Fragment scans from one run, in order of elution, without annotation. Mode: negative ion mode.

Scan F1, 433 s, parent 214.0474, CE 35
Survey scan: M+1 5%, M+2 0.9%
m/z,intensidad (%)
78.958,71.1
140.010,100.0
152.994,24.1
171.005,2.3
214.048,36.0

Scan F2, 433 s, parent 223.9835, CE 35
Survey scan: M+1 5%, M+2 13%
m/z,intensidad (%)
88.039,49.6
124.006,3.2
166.053,3.0
168.016,100.0
168.047,2.6
184.001,2.1
186.027,40.0
204.038,12.6
212.006,2.8

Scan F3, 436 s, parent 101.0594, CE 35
m/z,intensidad (%)
59.012,97.0
74.061,63.8
75.076,69.7
78.958,100.0
101.061,68.5

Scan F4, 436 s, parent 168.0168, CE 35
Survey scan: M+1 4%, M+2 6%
m/z,intensidad (%)
78.958,14.6
79.956,4.3
80.964,2.9
81.952,9.1
86.023,5.8
88.039,100.0
100.039,13.8
113.035,2.7
161.184,2.1
168.016,7.9

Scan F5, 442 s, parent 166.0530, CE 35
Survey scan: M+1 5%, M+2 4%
m/z,intensidad (%)
78.957,0.8
79.956,37.2
80.964,3.3
166.053,100.0

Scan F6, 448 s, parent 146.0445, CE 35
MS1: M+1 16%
m/z,intensidad (%)
102.055,100.0
128.034,48.4
146.044,40.2

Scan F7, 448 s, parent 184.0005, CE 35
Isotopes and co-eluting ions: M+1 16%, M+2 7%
m/z,intensidad (%)
59.989,0.6
70.995,0.6
78.957,0.8
80.962,1.0
90.936,0.7
100.039,5.4
112.926,0.6
128.034,0.8
165.990,2.7
184.001,100.0

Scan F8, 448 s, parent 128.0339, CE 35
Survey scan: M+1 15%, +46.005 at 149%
m/z,intensidad (%)
82.028,3.2
96.981,0.9
128.034,100.0

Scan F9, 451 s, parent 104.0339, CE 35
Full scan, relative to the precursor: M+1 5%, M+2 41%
m/z,intensidad (%)
72.008,100.0
74.023,89.1
80.006,2.3
104.034,65.5

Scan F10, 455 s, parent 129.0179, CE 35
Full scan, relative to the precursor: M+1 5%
m/z,intensidad (%)
59.984,13.5
76.035,8.9
85.028,13.5
87.044,100.0
108.859,10.0
113.023,13.0
113.034,10.4
114.018,23.1

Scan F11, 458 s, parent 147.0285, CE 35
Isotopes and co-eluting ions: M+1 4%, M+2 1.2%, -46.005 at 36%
m/z,intensidad (%)
59.012,11.1
62.463,8.0
73.393,11.8
78.958,100.0
92.573,10.7
104.062,10.1

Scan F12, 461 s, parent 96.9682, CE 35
m/z,intensidad (%)
78.958,100.0
96.968,18.6

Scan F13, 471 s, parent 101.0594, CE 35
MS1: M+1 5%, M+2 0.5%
m/z,intensidad (%)
57.033,73.6
59.012,100.0
78.202,40.2

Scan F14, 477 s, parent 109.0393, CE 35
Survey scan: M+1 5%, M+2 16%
m/z,intensidad (%)
66.900,17.0
72.097,22.2
78.958,100.0
83.012,78.8

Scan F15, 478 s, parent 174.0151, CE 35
m/z,intensidad (%)
71.012,44.3
71.946,36.0
72.992,63.7
78.958,44.8
85.028,95.9
87.007,52.3
101.023,47.2
113.023,93.0
115.002,82.8
156.943,100.0

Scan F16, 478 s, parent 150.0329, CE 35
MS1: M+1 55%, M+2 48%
m/z,intensidad (%)
63.961,37.1
75.011,20.7
78.957,100.0
96.968,34.6
122.036,32.6

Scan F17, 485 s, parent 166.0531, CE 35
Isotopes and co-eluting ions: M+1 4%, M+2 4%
m/z,intensidad (%)
79.956,39.8
80.964,3.9
166.053,100.0

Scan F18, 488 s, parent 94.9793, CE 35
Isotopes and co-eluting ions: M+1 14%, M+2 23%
m/z,intensidad (%)
76.969,100.0
94.979,61.8

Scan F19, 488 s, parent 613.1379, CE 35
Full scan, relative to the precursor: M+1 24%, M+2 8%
m/z,intensidad (%)
78.958,100.0
96.968,57.7
138.979,9.9
150.978,4.3
181.061,3.0
192.989,2.1
211.000,7.9
279.038,6.3
322.044,56.0

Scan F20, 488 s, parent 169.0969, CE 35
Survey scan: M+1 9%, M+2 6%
m/z,intensidad (%)
71.012,8.4
78.958,9.0
82.028,3.7
96.968,20.8
123.005,5.1
125.096,2.8
157.180,2.1
169.097,100.0

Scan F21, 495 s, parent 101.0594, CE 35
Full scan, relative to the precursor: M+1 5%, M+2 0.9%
m/z,intensidad (%)
53.922,31.0
54.050,22.3
59.012,78.1
75.065,26.1
78.958,100.0
87.085,25.7

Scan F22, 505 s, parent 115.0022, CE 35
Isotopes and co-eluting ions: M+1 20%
m/z,intensidad (%)
71.012,100.0
115.002,13.2

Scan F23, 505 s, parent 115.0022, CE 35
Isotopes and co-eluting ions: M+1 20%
m/z,intensidad (%)
50.064,2.9
60.992,100.0
71.012,4.1
71.049,4.1
72.016,63.0
72.968,28.5
73.019,71.6
73.028,47.5
95.984,16.4
99.007,5.5
99.924,18.7

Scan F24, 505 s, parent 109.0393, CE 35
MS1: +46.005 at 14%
m/z,intensidad (%)
51.000,50.0
58.951,52.4
78.958,100.0
80.035,65.3

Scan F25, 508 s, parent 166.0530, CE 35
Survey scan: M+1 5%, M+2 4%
m/z,intensidad (%)
79.956,38.9
80.964,2.6
166.053,100.0

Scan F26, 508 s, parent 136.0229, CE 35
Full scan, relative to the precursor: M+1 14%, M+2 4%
m/z,intensidad (%)
73.019,26.4
73.995,5.0
74.023,14.3
74.998,5.3
91.030,4.1
92.033,3.5
109.941,15.0
118.012,100.0
136.023,39.1

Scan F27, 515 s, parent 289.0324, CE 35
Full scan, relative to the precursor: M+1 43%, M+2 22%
m/z,intensidad (%)
78.958,29.7
82.098,9.9
96.968,100.0
128.918,10.7
133.013,37.3
223.077,10.4
270.112,12.6

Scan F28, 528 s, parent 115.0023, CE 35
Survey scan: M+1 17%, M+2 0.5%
m/z,intensidad (%)
71.012,100.0
71.049,6.8
115.002,15.4

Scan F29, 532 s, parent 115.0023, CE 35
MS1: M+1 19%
m/z,intensidad (%)
59.012,11.5
60.992,64.6
71.012,36.3
72.016,14.1
72.968,16.9
73.028,86.2
73.931,7.2
87.007,9.9
95.984,7.0
99.007,16.7
99.924,100.0
108.075,6.6

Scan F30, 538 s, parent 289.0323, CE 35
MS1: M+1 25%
m/z,intensidad (%)
78.958,16.5
88.039,2.4
95.024,2.9
96.968,100.0
101.023,2.6
115.002,2.7
131.081,10.7
132.028,12.6
138.979,3.2
156.076,3.8
173.103,6.4
199.000,3.5
211.071,3.0
229.081,2.6

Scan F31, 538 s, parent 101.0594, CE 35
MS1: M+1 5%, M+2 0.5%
m/z,intensidad (%)
52.409,57.7
56.188,50.0
57.464,49.8
59.012,100.0
60.483,58.7
61.775,53.4
62.911,53.6
80.810,65.4
99.452,63.3

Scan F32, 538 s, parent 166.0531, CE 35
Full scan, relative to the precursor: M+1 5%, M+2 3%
m/z,intensidad (%)
79.956,40.0
80.964,2.9
166.053,100.0

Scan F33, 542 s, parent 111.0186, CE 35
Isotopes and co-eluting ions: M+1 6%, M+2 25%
m/z,intensidad (%)
78.958,10.2
83.013,10.3
111.019,100.0

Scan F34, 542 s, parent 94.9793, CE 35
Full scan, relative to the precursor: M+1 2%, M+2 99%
m/z,intensidad (%)
76.969,100.0
94.979,65.2

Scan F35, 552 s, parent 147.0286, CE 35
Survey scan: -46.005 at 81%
m/z,intensidad (%)
59.013,36.3
85.028,73.7
87.007,93.9
129.018,79.2
147.028,100.0

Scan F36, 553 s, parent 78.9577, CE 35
m/z,intensidad (%)
78.958,100.0

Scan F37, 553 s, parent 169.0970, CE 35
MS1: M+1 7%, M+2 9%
m/z,intensidad (%)
71.012,6.2
78.958,14.3
96.968,25.1
125.096,7.0
145.893,4.1
164.140,3.1
169.097,100.0

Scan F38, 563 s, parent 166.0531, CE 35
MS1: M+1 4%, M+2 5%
m/z,intensidad (%)
79.956,39.5
80.964,3.2
166.053,100.0

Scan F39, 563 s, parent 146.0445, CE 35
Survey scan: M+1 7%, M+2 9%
m/z,intensidad (%)
102.055,100.0
128.034,53.3
146.044,34.9

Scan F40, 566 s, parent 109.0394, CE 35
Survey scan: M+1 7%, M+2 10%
m/z,intensidad (%)
50.647,56.2
52.686,53.2
53.463,60.8
53.853,52.3
60.203,59.8
72.194,70.9
73.870,64.8
78.958,100.0
89.513,65.1
89.519,72.3
93.039,60.0
99.967,81.3
102.745,67.4

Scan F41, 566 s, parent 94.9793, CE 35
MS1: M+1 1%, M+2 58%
m/z,intensidad (%)
76.969,100.0
94.979,63.8

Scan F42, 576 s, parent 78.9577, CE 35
m/z,intensidad (%)
78.917,0.8
78.958,100.0

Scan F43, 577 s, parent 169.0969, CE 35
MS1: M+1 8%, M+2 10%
m/z,intensidad (%)
67.046,2.8
71.012,8.2
106.094,3.6
109.918,4.2
125.096,11.0
169.097,100.0

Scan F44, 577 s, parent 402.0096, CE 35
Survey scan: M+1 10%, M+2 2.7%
m/z,intensidad (%)
78.958,100.0
96.968,2.7
110.035,9.5
158.924,41.3
272.956,7.9
322.044,2.3
383.999,6.0
402.004,2.6

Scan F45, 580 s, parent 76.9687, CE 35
m/z,intensidad (%)
59.966,0.8
76.969,100.0

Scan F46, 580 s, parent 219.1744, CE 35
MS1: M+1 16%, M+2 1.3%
m/z,intensidad (%)
78.957,1.2
160.975,1.2
219.174,100.0

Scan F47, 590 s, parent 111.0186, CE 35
m/z,intensidad (%)
57.129,20.2
57.816,19.2
62.119,18.5
64.712,29.2
88.335,21.7
92.396,28.5
111.018,100.0

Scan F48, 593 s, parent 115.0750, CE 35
m/z,intensidad (%)
71.012,52.8
71.049,20.0
84.076,4.7
91.039,5.7
98.890,5.7
115.075,100.0

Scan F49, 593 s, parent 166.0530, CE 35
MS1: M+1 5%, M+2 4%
m/z,intensidad (%)
79.956,38.0
80.964,2.5
166.053,100.0

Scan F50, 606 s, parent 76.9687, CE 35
m/z,intensidad (%)
59.966,0.7
76.969,100.0

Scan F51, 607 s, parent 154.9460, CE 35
m/z,intensidad (%)
76.969,1.1
96.959,1.1
154.946,100.0

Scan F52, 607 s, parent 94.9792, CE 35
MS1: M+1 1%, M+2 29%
m/z,intensidad (%)
76.969,100.0
94.979,63.6

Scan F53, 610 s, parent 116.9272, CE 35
m/z,intensidad (%)
60.992,3.5
65.894,0.7
72.968,1.2
73.028,8.0
95.984,0.9
99.007,0.8
99.924,21.4
116.927,100.0

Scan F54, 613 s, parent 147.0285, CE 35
m/z,intensidad (%)
61.987,75.1
75.008,43.5
87.007,86.1
106.087,43.0
129.018,52.1
147.028,100.0

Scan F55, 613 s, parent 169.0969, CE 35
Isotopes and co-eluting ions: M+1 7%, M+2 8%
m/z,intensidad (%)
71.012,4.5
88.944,3.1
125.096,6.8
169.097,100.0

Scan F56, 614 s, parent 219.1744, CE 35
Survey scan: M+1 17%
m/z,intensidad (%)
78.957,1.2
219.175,100.0

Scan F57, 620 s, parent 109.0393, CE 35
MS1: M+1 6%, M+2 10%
m/z,intensidad (%)
52.312,54.8
57.320,61.5
60.404,75.5
60.859,58.2
75.286,61.2
85.848,74.4
91.186,100.0
98.281,65.2

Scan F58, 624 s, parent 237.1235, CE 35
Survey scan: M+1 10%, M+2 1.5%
m/z,intensidad (%)
78.958,2.8
193.133,14.3
237.124,100.0

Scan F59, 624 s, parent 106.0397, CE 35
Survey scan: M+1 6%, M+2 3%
m/z,intensidad (%)
64.018,6.8
65.013,14.2
76.079,1.9
93.001,2.1
106.040,100.0

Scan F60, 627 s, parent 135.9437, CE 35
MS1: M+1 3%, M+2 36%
m/z,intensidad (%)
103.055,2.0
109.941,100.0
135.944,59.9

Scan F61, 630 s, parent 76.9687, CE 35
m/z,intensidad (%)
59.966,0.8
76.969,100.0

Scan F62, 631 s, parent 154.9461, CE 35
m/z,intensidad (%)
53.954,0.8
63.943,0.9
72.916,0.9
154.946,100.0

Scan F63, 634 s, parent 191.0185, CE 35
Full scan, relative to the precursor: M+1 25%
m/z,intensidad (%)
85.028,32.3
87.007,51.3
111.007,100.0
129.018,7.1
191.019,6.3

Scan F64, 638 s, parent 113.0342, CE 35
m/z,intensidad (%)
68.021,15.7
68.994,100.0
69.024,35.1
113.034,12.8

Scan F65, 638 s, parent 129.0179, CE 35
m/z,intensidad (%)
51.068,2.2
58.992,46.6
68.994,42.2
85.028,100.0
108.119,2.3
129.018,7.5

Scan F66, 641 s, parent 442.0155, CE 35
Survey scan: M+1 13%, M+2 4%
m/z,intensidad (%)
56.970,7.2
78.958,100.0
88.962,10.7
150.041,39.0
158.924,71.5
324.157,9.0
391.899,9.6
403.854,9.3
420.309,10.4

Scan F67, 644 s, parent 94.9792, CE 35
m/z,intensidad (%)
76.969,100.0
94.979,61.7

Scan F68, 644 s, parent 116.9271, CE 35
m/z,intensidad (%)
60.992,0.8
73.028,2.2
99.924,20.9
116.927,100.0

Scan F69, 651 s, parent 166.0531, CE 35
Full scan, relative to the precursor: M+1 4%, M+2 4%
m/z,intensidad (%)
79.956,39.6
80.964,3.5
166.053,100.0

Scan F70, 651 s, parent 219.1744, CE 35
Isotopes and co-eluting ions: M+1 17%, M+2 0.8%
m/z,intensidad (%)
219.114,1.2
219.174,100.0
219.197,1.9

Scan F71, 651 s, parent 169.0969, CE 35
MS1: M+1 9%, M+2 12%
m/z,intensidad (%)
71.012,6.1
78.958,13.3
81.060,3.3
87.007,11.0
96.968,16.8
125.096,10.8
131.065,3.6
169.097,100.0

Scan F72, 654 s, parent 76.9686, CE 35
m/z,intensidad (%)
58.970,0.6
59.966,0.7
76.969,100.0

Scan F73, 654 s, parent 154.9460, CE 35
m/z,intensidad (%)
54.020,0.9
71.012,2.6
144.038,1.3
154.946,100.0

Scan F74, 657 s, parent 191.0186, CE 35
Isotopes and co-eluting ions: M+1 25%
m/z,intensidad (%)
72.992,4.2
73.028,3.3
85.028,34.7
87.007,41.9
111.007,100.0
117.018,5.4
129.018,8.5
154.997,5.4
173.008,5.7
191.019,7.3

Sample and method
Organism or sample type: Mus musculus
Mass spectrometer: Thermo Q Exactive Orbitrap
Genotype: wild type
Method: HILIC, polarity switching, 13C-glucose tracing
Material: placenta
Sample: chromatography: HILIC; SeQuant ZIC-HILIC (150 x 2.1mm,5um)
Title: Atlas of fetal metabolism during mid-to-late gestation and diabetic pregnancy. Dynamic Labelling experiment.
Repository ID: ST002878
